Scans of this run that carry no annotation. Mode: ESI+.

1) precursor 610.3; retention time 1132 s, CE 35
ions:
  - [195.1, 17]
  - [236.3, 7]
  - [365.3, 14]
  - [368.3, 11]
  - [397.3, 100]
  - [398.3, 21]
  - [436.2, 13]
  - [448.3, 98]
  - [449.3, 25]
  - [577.3, 25]

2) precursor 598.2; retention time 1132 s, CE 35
ions:
  - [291.2, 100]
  - [385.4, 11]
  - [415.2, 9]
  - [467.3, 27]
  - [525.3, 9]
  - [556.0, 18]
  - [563.4, 18]
  - [571.4, 9]
  - [579.2, 8]
  - [580.0, 14]

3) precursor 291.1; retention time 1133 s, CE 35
ions:
  - [123.0, 96]
  - [124.1, 6]
  - [139.0, 100]
  - [140.1, 6]
  - [147.1, 9]
  - [151.1, 25]
  - [165.0, 49]
  - [166.1, 4]
  - [273.1, 16]

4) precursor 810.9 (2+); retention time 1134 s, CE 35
ions:
  - [666.1, 20]
  - [680.1, 61]
  - [681.1, 10]
  - [722.4, 10]
  - [736.6, 100]
  - [737.6, 18]
  - [788.2, 16]
  - [1065.5, 9]
  - [1164.7, 18]
  - [1165.6, 12]

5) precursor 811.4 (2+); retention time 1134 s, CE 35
ions:
  - [666.1, 15]
  - [679.8, 26]
  - [680.6, 36]
  - [722.7, 13]
  - [736.7, 100]
  - [737.7, 16]
  - [787.8, 12]
  - [788.6, 10]
  - [1164.5, 18]
  - [1165.6, 12]

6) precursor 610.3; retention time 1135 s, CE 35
ions:
  - [195.1, 16]
  - [236.1, 9]
  - [365.3, 14]
  - [368.2, 11]
  - [397.2, 100]
  - [398.3, 22]
  - [436.1, 13]
  - [448.2, 85]
  - [449.3, 25]
  - [577.3, 23]

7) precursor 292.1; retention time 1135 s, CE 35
ions:
  - [123.1, 100]
  - [124.1, 6]
  - [139.0, 97]
  - [140.1, 8]
  - [147.1, 6]
  - [151.1, 23]
  - [165.1, 46]
  - [166.2, 4]
  - [273.1, 20]

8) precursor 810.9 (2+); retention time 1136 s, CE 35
ions:
  - [666.1, 18]
  - [679.8, 27]
  - [680.5, 34]
  - [722.7, 19]
  - [736.6, 100]
  - [737.6, 19]
  - [788.1, 18]
  - [1164.6, 16]
  - [1165.6, 11]
  - [1221.6, 11]

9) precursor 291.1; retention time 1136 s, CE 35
ions:
  - [123.1, 100]
  - [124.1, 7]
  - [139.1, 96]
  - [140.1, 5]
  - [147.0, 9]
  - [151.1, 24]
  - [165.1, 46]
  - [166.1, 3]
  - [273.0, 18]

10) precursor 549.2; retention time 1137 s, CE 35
ions:
  - [255.2, 100]
  - [256.1, 15]
  - [417.1, 95]
  - [418.1, 15]
  - [532.3, 3]

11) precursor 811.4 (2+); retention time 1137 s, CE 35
ions:
  - [666.2, 17]
  - [680.1, 54]
  - [681.0, 9]
  - [722.6, 17]
  - [736.6, 100]
  - [737.6, 19]
  - [787.9, 10]
  - [788.6, 12]
  - [1164.6, 19]
  - [1165.6, 12]

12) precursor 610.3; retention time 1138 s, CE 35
ions:
  - [195.1, 18]
  - [365.2, 13]
  - [368.3, 9]
  - [397.2, 100]
  - [398.3, 26]
  - [436.2, 11]
  - [448.3, 92]
  - [449.3, 23]
  - [577.3, 23]
  - [578.3, 9]

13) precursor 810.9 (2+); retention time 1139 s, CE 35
ions:
  - [666.2, 12]
  - [679.9, 34]
  - [680.6, 37]
  - [722.6, 16]
  - [736.6, 100]
  - [737.6, 18]
  - [788.1, 16]
  - [1164.5, 17]
  - [1165.6, 14]
  - [1221.6, 10]

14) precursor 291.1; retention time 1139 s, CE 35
ions:
  - [123.0, 100]
  - [124.1, 10]
  - [139.1, 98]
  - [140.2, 5]
  - [147.2, 9]
  - [151.2, 26]
  - [165.1, 48]
  - [166.2, 4]
  - [273.0, 19]
  - [274.2, 3]

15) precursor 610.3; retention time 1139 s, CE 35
ions:
  - [195.1, 18]
  - [365.3, 13]
  - [368.2, 11]
  - [396.4, 11]
  - [397.3, 95]
  - [398.3, 21]
  - [436.2, 13]
  - [448.2, 100]
  - [449.3, 24]
  - [577.3, 25]

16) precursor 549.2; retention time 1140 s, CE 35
ions:
  - [255.1, 100]
  - [256.2, 12]
  - [322.1, 4]
  - [417.1, 80]
  - [418.0, 14]
  - [532.1, 13]

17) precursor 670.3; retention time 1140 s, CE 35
ions:
  - [523.3, 100]
  - [524.4, 24]
  - [541.3, 18]
  - [542.3, 7]
  - [581.4, 7]

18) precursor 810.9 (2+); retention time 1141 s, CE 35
ions:
  - [666.2, 29]
  - [680.1, 84]
  - [681.0, 18]
  - [722.5, 17]
  - [723.1, 16]
  - [736.4, 88]
  - [737.1, 100]
  - [788.1, 31]
  - [1164.6, 32]
  - [1165.6, 18]

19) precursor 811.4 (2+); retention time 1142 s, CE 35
ions:
  - [665.8, 10]
  - [666.6, 10]
  - [680.1, 66]
  - [680.9, 12]
  - [722.7, 19]
  - [736.6, 100]
  - [737.7, 22]
  - [788.2, 23]
  - [1164.7, 21]
  - [1165.7, 14]

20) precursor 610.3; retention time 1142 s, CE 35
ions:
  - [195.1, 15]
  - [236.2, 9]
  - [365.2, 14]
  - [397.3, 98]
  - [398.3, 26]
  - [436.2, 12]
  - [448.3, 100]
  - [449.3, 30]
  - [577.3, 27]
  - [578.4, 9]

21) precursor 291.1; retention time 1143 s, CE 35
ions:
  - [123.1, 100]
  - [124.1, 6]
  - [139.1, 99]
  - [140.0, 8]
  - [147.1, 7]
  - [151.1, 25]
  - [165.0, 50]
  - [166.2, 4]
  - [273.1, 20]
  - [274.2, 3]

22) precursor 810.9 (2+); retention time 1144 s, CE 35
ions:
  - [666.1, 17]
  - [680.2, 51]
  - [681.0, 9]
  - [722.5, 12]
  - [736.7, 100]
  - [737.5, 19]
  - [788.1, 19]
  - [1164.6, 18]
  - [1165.6, 11]
  - [1221.7, 11]

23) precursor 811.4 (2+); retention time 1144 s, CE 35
ions:
  - [666.1, 18]
  - [680.1, 53]
  - [681.1, 12]
  - [722.7, 14]
  - [736.6, 100]
  - [737.6, 18]
  - [788.1, 16]
  - [1164.6, 17]
  - [1165.6, 16]
  - [1221.5, 9]

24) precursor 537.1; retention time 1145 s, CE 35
ions:
  - [287.1, 73]
  - [289.2, 27]
  - [313.2, 62]
  - [331.1, 42]
  - [355.2, 48]
  - [369.1, 35]
  - [381.1, 48]
  - [399.0, 33]
  - [501.0, 75]
  - [519.2, 100]

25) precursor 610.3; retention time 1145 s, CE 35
ions:
  - [195.2, 14]
  - [365.3, 12]
  - [368.2, 15]
  - [397.2, 100]
  - [398.3, 24]
  - [436.3, 11]
  - [448.3, 97]
  - [449.3, 21]
  - [577.3, 24]
  - [578.4, 7]

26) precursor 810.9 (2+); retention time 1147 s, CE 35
ions:
  - [666.2, 16]
  - [680.1, 52]
  - [681.1, 10]
  - [722.6, 16]
  - [736.7, 100]
  - [737.6, 16]
  - [787.9, 8]
  - [788.6, 11]
  - [1164.5, 17]
  - [1165.6, 11]

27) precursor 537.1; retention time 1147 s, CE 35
ions:
  - [287.1, 72]
  - [313.2, 61]
  - [331.2, 46]
  - [355.1, 37]
  - [369.2, 29]
  - [381.0, 40]
  - [399.1, 26]
  - [501.0, 66]
  - [519.1, 100]
  - [520.1, 25]

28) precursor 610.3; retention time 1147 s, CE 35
ions:
  - [195.1, 15]
  - [365.3, 13]
  - [368.3, 12]
  - [397.3, 96]
  - [398.3, 24]
  - [436.2, 14]
  - [448.3, 100]
  - [449.3, 23]
  - [577.4, 30]
  - [578.3, 12]

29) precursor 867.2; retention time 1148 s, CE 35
ions:
  - [287.3, 13]
  - [407.2, 13]
  - [409.2, 18]
  - [425.0, 10]
  - [427.2, 10]
  - [559.2, 16]
  - [561.0, 9]
  - [577.1, 55]
  - [578.0, 9]
  - [579.1, 100]

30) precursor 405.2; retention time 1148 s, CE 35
ions:
  - [200.8, 11]
  - [225.1, 20]
  - [259.2, 14]
  - [274.2, 12]
  - [358.2, 72]
  - [359.2, 17]
  - [360.1, 14]
  - [386.1, 30]
  - [387.1, 100]
  - [388.2, 11]

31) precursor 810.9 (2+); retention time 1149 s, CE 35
ions:
  - [665.9, 13]
  - [666.6, 15]
  - [680.1, 60]
  - [722.7, 17]
  - [736.6, 100]
  - [737.5, 22]
  - [788.2, 17]
  - [1065.4, 10]
  - [1164.6, 20]
  - [1165.6, 10]

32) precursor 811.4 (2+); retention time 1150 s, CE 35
ions:
  - [666.2, 19]
  - [680.1, 57]
  - [681.2, 15]
  - [722.7, 12]
  - [727.8, 10]
  - [736.6, 100]
  - [737.6, 21]
  - [1065.5, 9]
  - [1164.7, 21]
  - [1165.7, 9]

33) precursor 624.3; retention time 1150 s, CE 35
ions:
  - [209.2, 58]
  - [227.1, 10]
  - [381.3, 13]
  - [395.4, 20]
  - [413.2, 47]
  - [457.2, 14]
  - [475.0, 18]
  - [593.3, 14]
  - [607.3, 100]
  - [608.4, 11]

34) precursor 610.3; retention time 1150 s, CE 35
ions:
  - [195.1, 16]
  - [365.3, 12]
  - [368.3, 11]
  - [396.6, 15]
  - [397.3, 100]
  - [398.3, 23]
  - [436.2, 17]
  - [448.3, 98]
  - [449.3, 27]
  - [577.4, 22]

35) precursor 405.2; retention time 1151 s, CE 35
ions:
  - [225.4, 18]
  - [292.1, 16]
  - [341.1, 16]
  - [358.2, 47]
  - [360.0, 45]
  - [366.2, 25]
  - [371.0, 31]
  - [386.4, 100]
  - [387.3, 37]
  - [387.9, 17]

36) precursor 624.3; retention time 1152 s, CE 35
ions:
  - [209.1, 73]
  - [227.2, 13]
  - [381.2, 13]
  - [395.3, 17]
  - [413.3, 49]
  - [439.1, 14]
  - [457.1, 20]
  - [475.1, 22]
  - [593.3, 13]
  - [607.3, 100]

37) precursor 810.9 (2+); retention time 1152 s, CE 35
ions:
  - [665.9, 15]
  - [666.7, 12]
  - [680.1, 60]
  - [681.0, 16]
  - [722.7, 22]
  - [736.6, 100]
  - [737.6, 23]
  - [788.2, 21]
  - [1164.7, 20]
  - [1165.7, 12]

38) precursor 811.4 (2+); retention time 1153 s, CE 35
ions:
  - [666.2, 20]
  - [680.1, 60]
  - [681.1, 12]
  - [723.1, 12]
  - [736.6, 100]
  - [737.5, 15]
  - [788.2, 21]
  - [793.3, 11]
  - [1164.5, 14]
  - [1165.6, 14]

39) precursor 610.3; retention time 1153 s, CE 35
ions:
  - [195.2, 14]
  - [236.1, 10]
  - [365.4, 13]
  - [368.3, 11]
  - [397.2, 100]
  - [398.3, 25]
  - [436.3, 11]
  - [448.2, 96]
  - [449.2, 24]
  - [577.4, 27]

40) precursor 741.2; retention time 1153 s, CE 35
ions:
  - [287.2, 100]
  - [433.2, 4]
  - [449.2, 11]
  - [594.9, 20]

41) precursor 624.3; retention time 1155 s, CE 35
ions:
  - [209.2, 81]
  - [381.3, 14]
  - [395.4, 19]
  - [413.2, 65]
  - [439.2, 11]
  - [457.0, 16]
  - [474.9, 28]
  - [593.4, 15]
  - [607.3, 100]
  - [608.3, 7]

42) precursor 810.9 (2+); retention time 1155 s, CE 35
ions:
  - [665.9, 15]
  - [679.9, 42]
  - [680.6, 37]
  - [722.6, 17]
  - [736.6, 100]
  - [737.6, 24]
  - [788.1, 22]
  - [793.4, 13]
  - [1065.6, 12]
  - [1164.6, 17]

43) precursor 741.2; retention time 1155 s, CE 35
ions:
  - [287.2, 100]
  - [433.1, 6]
  - [449.0, 18]
  - [594.4, 4]
  - [595.0, 24]

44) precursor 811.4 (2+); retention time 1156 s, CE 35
ions:
  - [666.0, 15]
  - [666.6, 14]
  - [679.9, 56]
  - [680.6, 50]
  - [722.7, 28]
  - [736.4, 100]
  - [737.1, 90]
  - [788.1, 24]
  - [1164.5, 28]
  - [1165.6, 16]

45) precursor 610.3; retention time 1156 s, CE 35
ions:
  - [195.1, 15]
  - [365.2, 14]
  - [368.3, 8]
  - [397.3, 100]
  - [398.3, 27]
  - [436.2, 14]
  - [448.3, 92]
  - [449.3, 24]
  - [577.4, 26]
  - [578.3, 9]

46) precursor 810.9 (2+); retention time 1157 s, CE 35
ions:
  - [666.1, 17]
  - [680.1, 58]
  - [681.1, 14]
  - [722.5, 15]
  - [727.7, 9]
  - [736.7, 100]
  - [737.6, 19]
  - [788.1, 17]
  - [1164.6, 19]
  - [1165.6, 10]

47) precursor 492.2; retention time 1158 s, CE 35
ions:
  - [191.3, 10]
  - [209.2, 11]
  - [227.2, 100]
  - [288.8, 18]
  - [306.9, 15]
  - [421.1, 14]
  - [439.0, 18]
  - [456.9, 28]
  - [474.1, 9]
  - [474.9, 10]

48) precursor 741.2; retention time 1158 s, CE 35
ions:
  - [287.1, 100]
  - [288.2, 4]
  - [433.1, 6]
  - [449.1, 10]
  - [577.4, 3]
  - [594.9, 21]
  - [595.6, 5]
  - [692.7, 5]

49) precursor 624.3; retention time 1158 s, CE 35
ions:
  - [195.1, 8]
  - [209.3, 16]
  - [381.2, 8]
  - [395.4, 20]
  - [411.3, 10]
  - [413.2, 64]
  - [448.3, 6]
  - [593.3, 10]
  - [607.4, 100]
  - [608.3, 9]

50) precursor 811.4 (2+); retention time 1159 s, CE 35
ions:
  - [666.1, 18]
  - [680.1, 66]
  - [681.0, 18]
  - [722.7, 23]
  - [736.6, 100]
  - [737.6, 20]
  - [787.9, 10]
  - [788.7, 13]
  - [1164.7, 21]
  - [1165.7, 11]

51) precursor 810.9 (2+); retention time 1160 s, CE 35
ions:
  - [666.1, 14]
  - [680.1, 52]
  - [681.1, 11]
  - [722.6, 15]
  - [736.6, 100]
  - [737.6, 15]
  - [788.7, 13]
  - [1164.6, 20]
  - [1165.5, 16]
  - [1221.7, 9]

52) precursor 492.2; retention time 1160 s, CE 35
ions:
  - [191.1, 9]
  - [209.2, 11]
  - [227.2, 100]
  - [228.2, 6]
  - [289.2, 6]
  - [395.3, 6]
  - [421.3, 14]
  - [439.0, 24]
  - [456.4, 7]
  - [457.1, 30]

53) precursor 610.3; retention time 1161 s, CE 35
ions:
  - [195.1, 14]
  - [365.3, 13]
  - [368.3, 9]
  - [397.3, 100]
  - [398.3, 23]
  - [436.1, 11]
  - [448.3, 93]
  - [449.3, 19]
  - [577.3, 21]
  - [578.3, 8]

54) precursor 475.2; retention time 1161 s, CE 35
ions:
  - [191.3, 4]
  - [209.2, 7]
  - [227.1, 100]
  - [376.2, 3]
  - [385.0, 3]
  - [395.0, 6]
  - [421.3, 8]
  - [439.0, 19]
  - [456.9, 61]
  - [459.4, 3]

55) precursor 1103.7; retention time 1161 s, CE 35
ions:
  - [485.4, 15]
  - [486.4, 19]
  - [607.4, 14]
  - [647.3, 17]
  - [665.4, 100]
  - [666.3, 52]
  - [1043.4, 36]
  - [1044.5, 23]
  - [1083.7, 24]
  - [1084.6, 15]

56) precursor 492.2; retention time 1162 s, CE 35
ions:
  - [191.2, 10]
  - [209.2, 12]
  - [227.2, 100]
  - [228.2, 5]
  - [317.2, 3]
  - [395.3, 8]
  - [421.2, 19]
  - [439.1, 24]
  - [456.9, 39]
  - [475.0, 4]

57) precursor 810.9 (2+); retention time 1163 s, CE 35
ions:
  - [665.8, 17]
  - [666.6, 16]
  - [679.8, 49]
  - [680.6, 64]
  - [722.6, 23]
  - [736.4, 90]
  - [737.1, 100]
  - [788.1, 25]
  - [1164.6, 34]
  - [1165.6, 19]

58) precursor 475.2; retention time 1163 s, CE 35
ions:
  - [167.1, 5]
  - [191.1, 8]
  - [209.3, 9]
  - [227.2, 100]
  - [344.4, 6]
  - [395.1, 8]
  - [421.3, 28]
  - [439.1, 34]
  - [456.2, 9]
  - [457.0, 81]

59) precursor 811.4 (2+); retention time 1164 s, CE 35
ions:
  - [666.1, 16]
  - [680.1, 56]
  - [681.1, 15]
  - [722.6, 11]
  - [727.7, 8]
  - [736.7, 100]
  - [737.5, 19]
  - [788.0, 10]
  - [1164.5, 15]
  - [1165.4, 10]

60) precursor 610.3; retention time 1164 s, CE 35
ions:
  - [195.1, 17]
  - [236.2, 9]
  - [365.3, 13]
  - [368.3, 10]
  - [397.2, 100]
  - [398.3, 24]
  - [436.1, 12]
  - [448.3, 92]
  - [449.3, 23]
  - [577.3, 23]

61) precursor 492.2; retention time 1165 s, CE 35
ions:
  - [191.1, 9]
  - [209.1, 13]
  - [227.2, 100]
  - [228.2, 6]
  - [395.1, 8]
  - [421.2, 19]
  - [439.0, 21]
  - [456.9, 38]
  - [458.1, 3]
  - [475.0, 5]

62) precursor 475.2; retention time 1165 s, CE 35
ions:
  - [191.2, 8]
  - [209.2, 13]
  - [227.2, 100]
  - [317.3, 5]
  - [344.2, 4]
  - [395.2, 9]
  - [421.2, 26]
  - [438.9, 28]
  - [456.3, 15]
  - [457.0, 62]

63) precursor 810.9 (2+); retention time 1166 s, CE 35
ions:
  - [665.8, 11]
  - [680.1, 57]
  - [681.1, 9]
  - [722.7, 16]
  - [736.7, 100]
  - [737.5, 16]
  - [788.1, 14]
  - [1065.6, 10]
  - [1164.6, 19]
  - [1165.6, 12]

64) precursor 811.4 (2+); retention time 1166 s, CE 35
ions:
  - [666.1, 21]
  - [680.1, 61]
  - [723.2, 13]
  - [736.6, 100]
  - [737.5, 21]
  - [788.2, 19]
  - [1065.5, 11]
  - [1164.7, 25]
  - [1165.7, 13]
  - [1221.5, 10]

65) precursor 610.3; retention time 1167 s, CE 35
ions:
  - [195.2, 17]
  - [365.2, 13]
  - [368.3, 11]
  - [396.5, 10]
  - [397.3, 88]
  - [398.3, 24]
  - [436.3, 12]
  - [448.3, 100]
  - [449.3, 25]
  - [577.4, 26]

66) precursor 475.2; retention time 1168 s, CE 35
ions:
  - [149.2, 4]
  - [191.2, 14]
  - [208.2, 9]
  - [209.3, 11]
  - [227.2, 100]
  - [247.2, 4]
  - [395.2, 10]
  - [421.2, 28]
  - [439.1, 35]
  - [456.9, 82]

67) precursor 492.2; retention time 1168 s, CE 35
ions:
  - [191.1, 11]
  - [209.2, 15]
  - [227.2, 100]
  - [228.1, 4]
  - [395.2, 9]
  - [421.2, 18]
  - [439.0, 23]
  - [456.9, 41]
  - [458.0, 4]
  - [474.9, 6]

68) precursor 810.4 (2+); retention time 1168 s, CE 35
ions:
  - [666.1, 29]
  - [680.1, 100]
  - [681.1, 22]
  - [722.6, 23]
  - [736.4, 85]
  - [737.1, 83]
  - [788.1, 26]
  - [793.2, 18]
  - [1164.6, 37]
  - [1165.6, 19]

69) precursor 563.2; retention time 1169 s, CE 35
ions:
  - [231.1, 61]
  - [273.2, 34]
  - [275.3, 21]
  - [285.1, 32]
  - [291.2, 89]
  - [393.2, 57]
  - [394.3, 25]
  - [395.3, 27]
  - [411.2, 100]
  - [427.2, 31]

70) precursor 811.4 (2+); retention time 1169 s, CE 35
ions:
  - [666.2, 17]
  - [679.8, 32]
  - [680.6, 35]
  - [722.7, 15]
  - [736.6, 100]
  - [737.5, 23]
  - [788.3, 18]
  - [793.2, 7]
  - [1164.6, 20]
  - [1165.7, 14]

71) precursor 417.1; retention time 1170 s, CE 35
ions:
  - [255.1, 100]
  - [256.2, 12]

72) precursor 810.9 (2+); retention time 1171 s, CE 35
ions:
  - [665.9, 13]
  - [666.7, 11]
  - [680.1, 55]
  - [681.0, 14]
  - [722.6, 17]
  - [736.6, 100]
  - [737.4, 17]
  - [788.2, 19]
  - [1164.6, 16]
  - [1165.6, 12]

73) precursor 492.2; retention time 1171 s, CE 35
ions:
  - [191.2, 11]
  - [209.2, 50]
  - [227.1, 100]
  - [228.2, 8]
  - [395.2, 8]
  - [421.2, 19]
  - [439.1, 25]
  - [457.0, 48]
  - [457.9, 5]
  - [475.1, 15]

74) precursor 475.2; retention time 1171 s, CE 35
ions:
  - [207.2, 28]
  - [208.3, 37]
  - [209.2, 21]
  - [227.1, 77]
  - [247.2, 48]
  - [344.1, 66]
  - [421.3, 25]
  - [439.1, 25]
  - [455.8, 26]
  - [457.1, 100]

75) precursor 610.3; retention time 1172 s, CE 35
ions:
  - [195.2, 14]
  - [365.3, 10]
  - [368.3, 10]
  - [397.2, 100]
  - [398.3, 24]
  - [436.2, 15]
  - [448.2, 89]
  - [449.3, 22]
  - [577.3, 23]
  - [578.3, 10]

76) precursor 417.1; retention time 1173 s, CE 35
ions:
  - [255.1, 100]
  - [256.1, 13]

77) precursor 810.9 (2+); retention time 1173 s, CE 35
ions:
  - [666.1, 28]
  - [679.9, 56]
  - [680.5, 36]
  - [722.7, 25]
  - [736.5, 100]
  - [737.2, 77]
  - [788.1, 18]
  - [1065.5, 17]
  - [1164.6, 29]
  - [1165.6, 19]

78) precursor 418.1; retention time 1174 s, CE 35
ions:
  - [255.1, 100]
  - [256.1, 15]

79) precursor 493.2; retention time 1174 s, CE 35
ions:
  - [207.2, 17]
  - [209.2, 100]
  - [225.0, 18]
  - [227.1, 72]
  - [299.2, 18]
  - [317.0, 52]
  - [439.1, 31]
  - [457.0, 88]
  - [474.3, 20]
  - [475.0, 70]

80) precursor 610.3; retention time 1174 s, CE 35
ions:
  - [195.2, 18]
  - [365.2, 13]
  - [368.2, 11]
  - [397.2, 100]
  - [398.3, 22]
  - [436.2, 13]
  - [448.3, 96]
  - [449.3, 22]
  - [577.3, 24]
  - [578.3, 9]

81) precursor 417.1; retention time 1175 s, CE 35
ions:
  - [255.2, 100]
  - [256.1, 14]

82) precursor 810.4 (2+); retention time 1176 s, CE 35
ions:
  - [666.6, 13]
  - [680.1, 61]
  - [681.2, 11]
  - [722.4, 10]
  - [723.0, 12]
  - [736.6, 100]
  - [737.6, 22]
  - [788.2, 17]
  - [1164.6, 22]
  - [1165.6, 14]

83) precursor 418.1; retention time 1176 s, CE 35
ions:
  - [255.1, 100]
  - [256.1, 16]

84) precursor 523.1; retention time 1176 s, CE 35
ions:
  - [257.2, 17]
  - [281.2, 24]
  - [299.1, 100]
  - [300.2, 11]
  - [323.1, 73]
  - [365.1, 22]
  - [383.2, 28]
  - [401.2, 29]
  - [402.9, 75]
  - [505.1, 20]

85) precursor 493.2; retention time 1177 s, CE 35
ions:
  - [167.2, 11]
  - [209.2, 100]
  - [225.1, 14]
  - [227.1, 89]
  - [299.3, 20]
  - [316.7, 36]
  - [421.2, 23]
  - [439.0, 38]
  - [457.0, 70]
  - [475.0, 83]

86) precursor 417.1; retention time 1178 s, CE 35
ions:
  - [255.1, 100]
  - [256.1, 12]

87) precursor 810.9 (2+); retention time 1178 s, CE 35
ions:
  - [666.1, 25]
  - [680.1, 81]
  - [681.0, 22]
  - [723.2, 14]
  - [736.3, 100]
  - [737.1, 79]
  - [788.2, 23]
  - [1065.5, 14]
  - [1164.5, 26]
  - [1165.6, 22]

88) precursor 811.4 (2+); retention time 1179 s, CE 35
ions:
  - [666.1, 15]
  - [680.1, 52]
  - [681.1, 11]
  - [722.5, 7]
  - [736.7, 100]
  - [737.6, 22]
  - [788.2, 17]
  - [1164.5, 17]
  - [1165.6, 10]
  - [1221.6, 7]

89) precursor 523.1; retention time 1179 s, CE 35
ions:
  - [257.2, 20]
  - [281.2, 26]
  - [299.2, 100]
  - [323.2, 78]
  - [324.2, 18]
  - [365.2, 22]
  - [383.1, 30]
  - [401.1, 32]
  - [402.9, 67]
  - [505.2, 25]

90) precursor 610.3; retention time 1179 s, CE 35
ions:
  - [195.2, 14]
  - [365.3, 13]
  - [368.3, 9]
  - [397.3, 100]
  - [398.3, 23]
  - [436.3, 15]
  - [448.3, 95]
  - [449.3, 30]
  - [577.3, 22]
  - [578.4, 12]

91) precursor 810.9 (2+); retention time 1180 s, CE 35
ions:
  - [666.2, 19]
  - [680.1, 61]
  - [681.1, 12]
  - [722.6, 15]
  - [727.7, 8]
  - [736.6, 100]
  - [737.6, 16]
  - [788.1, 16]
  - [1164.6, 18]
  - [1165.6, 10]

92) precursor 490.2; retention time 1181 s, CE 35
ions:
  - [189.2, 100]
  - [207.1, 13]
  - [225.2, 54]
  - [249.0, 10]
  - [419.3, 6]
  - [436.3, 6]
  - [437.1, 11]
  - [453.8, 15]
  - [454.9, 45]
  - [473.1, 31]

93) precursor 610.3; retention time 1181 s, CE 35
ions:
  - [195.1, 19]
  - [236.3, 9]
  - [365.3, 11]
  - [396.6, 13]
  - [397.3, 100]
  - [398.3, 28]
  - [436.2, 14]
  - [448.3, 99]
  - [449.3, 25]
  - [577.3, 30]

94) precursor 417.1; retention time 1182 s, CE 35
ions:
  - [255.2, 100]
  - [256.1, 15]

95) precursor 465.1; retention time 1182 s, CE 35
ions:
  - [139.2, 7]
  - [275.1, 28]
  - [287.2, 22]
  - [301.2, 25]
  - [302.2, 7]
  - [303.1, 100]
  - [304.3, 26]
  - [327.2, 7]
  - [446.3, 6]
  - [447.2, 12]

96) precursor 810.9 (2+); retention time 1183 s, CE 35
ions:
  - [666.1, 26]
  - [680.1, 93]
  - [680.9, 17]
  - [722.6, 27]
  - [736.4, 89]
  - [737.1, 100]
  - [788.3, 28]
  - [1065.6, 17]
  - [1164.6, 27]
  - [1165.6, 19]

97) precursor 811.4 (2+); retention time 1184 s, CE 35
ions:
  - [666.6, 16]
  - [679.8, 53]
  - [680.5, 33]
  - [681.1, 16]
  - [722.3, 16]
  - [736.3, 97]
  - [737.1, 100]
  - [788.0, 21]
  - [1164.5, 33]
  - [1221.7, 17]

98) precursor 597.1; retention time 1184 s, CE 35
ions:
  - [175.3, 10]
  - [181.1, 23]
  - [207.1, 100]
  - [373.1, 11]
  - [399.1, 7]
  - [435.5, 6]
  - [449.1, 6]
  - [514.5, 6]
  - [561.2, 7]
  - [579.0, 18]

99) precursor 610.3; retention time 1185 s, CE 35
ions:
  - [195.2, 16]
  - [365.2, 12]
  - [368.2, 14]
  - [396.3, 11]
  - [397.3, 96]
  - [398.3, 24]
  - [436.2, 14]
  - [448.3, 100]
  - [449.3, 20]
  - [577.3, 30]

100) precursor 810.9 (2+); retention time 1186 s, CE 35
ions:
  - [665.9, 18]
  - [680.1, 83]
  - [681.1, 19]
  - [722.4, 17]
  - [723.2, 17]
  - [736.4, 75]
  - [737.1, 100]
  - [788.1, 23]
  - [1164.6, 23]
  - [1165.7, 23]

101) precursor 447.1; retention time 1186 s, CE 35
ions:
  - [285.2, 100]
  - [286.2, 5]

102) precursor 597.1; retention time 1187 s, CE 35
ions:
  - [175.1, 8]
  - [181.2, 11]
  - [207.1, 100]
  - [369.4, 5]
  - [372.9, 23]
  - [383.3, 12]
  - [426.3, 5]
  - [434.4, 13]
  - [561.2, 14]
  - [579.3, 7]

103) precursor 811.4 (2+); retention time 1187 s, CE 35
ions:
  - [666.2, 27]
  - [680.1, 89]
  - [681.2, 22]
  - [722.4, 16]
  - [736.4, 100]
  - [737.0, 62]
  - [737.7, 31]
  - [788.2, 23]
  - [1164.6, 29]
  - [1165.6, 20]

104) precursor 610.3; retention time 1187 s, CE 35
ions:
  - [195.1, 15]
  - [365.2, 10]
  - [368.2, 12]
  - [397.2, 100]
  - [398.3, 23]
  - [436.1, 13]
  - [448.3, 94]
  - [449.3, 21]
  - [577.3, 22]
  - [578.3, 7]

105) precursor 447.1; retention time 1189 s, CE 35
ions:
  - [285.1, 100]
  - [286.2, 9]

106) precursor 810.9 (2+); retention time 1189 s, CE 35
ions:
  - [666.1, 22]
  - [680.1, 58]
  - [681.1, 16]
  - [736.6, 100]
  - [737.6, 19]
  - [788.1, 14]
  - [793.3, 11]
  - [1164.6, 20]
  - [1165.6, 11]
  - [1221.7, 12]

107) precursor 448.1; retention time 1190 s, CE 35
ions:
  - [285.2, 100]
  - [286.2, 17]

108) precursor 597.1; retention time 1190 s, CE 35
ions:
  - [175.2, 9]
  - [181.1, 12]
  - [207.2, 100]
  - [372.9, 14]
  - [383.1, 4]
  - [399.3, 6]
  - [434.3, 4]
  - [551.3, 4]
  - [578.0, 16]
  - [579.5, 4]

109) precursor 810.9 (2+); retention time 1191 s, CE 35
ions:
  - [665.9, 22]
  - [666.6, 18]
  - [679.8, 60]
  - [680.5, 52]
  - [722.4, 20]
  - [736.4, 99]
  - [737.1, 100]
  - [1164.7, 31]
  - [1165.6, 17]
  - [1221.7, 17]

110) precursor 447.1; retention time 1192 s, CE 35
ions:
  - [285.1, 100]
  - [286.1, 8]

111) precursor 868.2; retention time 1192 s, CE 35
ions:
  - [271.1, 4]
  - [289.2, 6]
  - [291.2, 5]
  - [409.1, 12]
  - [427.1, 10]
  - [577.1, 12]
  - [579.0, 100]
  - [580.0, 26]
  - [697.1, 5]
  - [715.0, 12]

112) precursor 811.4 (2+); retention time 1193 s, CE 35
ions:
  - [680.1, 69]
  - [681.2, 10]
  - [722.7, 12]
  - [736.6, 100]
  - [737.6, 22]
  - [788.1, 23]
  - [793.2, 10]
  - [1164.6, 23]
  - [1165.6, 11]
  - [1221.6, 10]

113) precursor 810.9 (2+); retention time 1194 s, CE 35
ions:
  - [666.2, 14]
  - [680.2, 55]
  - [681.0, 10]
  - [722.4, 10]
  - [736.7, 100]
  - [737.7, 17]
  - [788.1, 16]
  - [1164.6, 21]
  - [1165.6, 11]
  - [1221.6, 8]

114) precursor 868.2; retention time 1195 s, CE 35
ions:
  - [271.2, 5]
  - [289.2, 8]
  - [291.1, 6]
  - [409.2, 10]
  - [427.1, 13]
  - [577.1, 13]
  - [579.0, 100]
  - [580.1, 21]
  - [697.2, 9]
  - [715.1, 10]

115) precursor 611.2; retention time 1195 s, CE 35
ions:
  - [195.2, 8]
  - [303.1, 100]
  - [365.3, 6]
  - [397.2, 51]
  - [398.3, 11]
  - [436.1, 6]
  - [448.2, 48]
  - [449.2, 15]
  - [465.0, 24]
  - [577.3, 10]

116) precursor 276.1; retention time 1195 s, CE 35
ions:
  - [132.1, 10]
  - [195.1, 12]
  - [212.2, 11]
  - [213.2, 8]
  - [223.1, 17]
  - [224.1, 5]
  - [230.2, 36]
  - [231.1, 7]
  - [258.2, 100]
  - [259.2, 46]

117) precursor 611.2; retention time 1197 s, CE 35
ions:
  - [195.0, 5]
  - [303.1, 100]
  - [368.3, 4]
  - [397.3, 39]
  - [398.3, 7]
  - [436.1, 4]
  - [448.3, 37]
  - [449.3, 11]
  - [465.1, 27]
  - [577.3, 9]

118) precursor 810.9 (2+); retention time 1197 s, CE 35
ions:
  - [665.8, 9]
  - [679.9, 34]
  - [680.6, 33]
  - [722.7, 11]
  - [736.7, 100]
  - [737.6, 20]
  - [788.0, 9]
  - [1164.6, 17]
  - [1165.7, 12]
  - [1221.7, 8]

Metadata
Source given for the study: Glycine max
Mass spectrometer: LTQ-FT (Thermo Fisher Scientific)
Sample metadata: organism: Glycine max; tissue: green seed; cultivar: Tanbakuro
Title: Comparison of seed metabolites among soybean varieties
